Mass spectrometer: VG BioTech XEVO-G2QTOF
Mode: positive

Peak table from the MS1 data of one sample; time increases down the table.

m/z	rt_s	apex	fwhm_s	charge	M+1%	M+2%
501.192	411	2.7e2	4	-	-	-
171.140	411	2.0e2	3	-	-	-
439.251	411	2.0e2	4	-	-	-
497.219	411	1.5e2	3	-	-	-
542.238	411	1.2e2	3	-	-	-
607.165	412	3.9e2	4	1	34	-
467.237	412	1.6e2	6	-	-	-
163.038	412	4.3e2	5	-	-	-
618.295	412	1.4e2	4	-	-	-
130.005	413	3.8e2	4	-	-	-
520.212	413	3.6e2	2	-	-	-
453.337	413	2.6e2	3	1	35	-
186.956	413	1.7e2	14	-	-	-
193.160	413	1.6e2	2	-	-	-
471.345	413	1.5e2	3	-	-	-
149.930	413	1.3e2	5	-	-	-
393.237	413	2.6e2	3	-	-	-
541.213	413	1.4e2	2	-	-	-
228.192	413	4.9e2	2	-	-	-
184.984	413	3.0e2	8	-	-	-
128.949	413	1.3e2	6	-	-	-
519.219	413	3.0e2	1	-	-	-
566.220	413	2.3e2	1	-	-	-
675.331	413	1.6e2	3	-	-	-
618.313	414	2.5e2	2	-	-	-
584.266	414	2.1e2	3	-	-	-
147.932	414	1.6e2	5	-	-	-
653.337	414	5.3e2	3	-	-	-
690.353	414	3.6e2	2	-	-	-
405.285	414	3.1e2	3	-	-	-
423.290	414	5.4e2	4	-	-	-
479.248	414	2.1e2	3	-	-	-
169.977	414	1.5e2	5	-	-	-
113.017	414	1.5e2	2	-	-	-
668.222	414	1.4e2	3	-	-	-
190.955	414	1.3e2	5	-	-	-
727.302	415	1.6e2	2	-	-	-
534.210	415	4.8e2	3	-	-	-
441.290	415	4.7e2	3	-	-	-
654.342	415	1.8e2	3	-	-	-
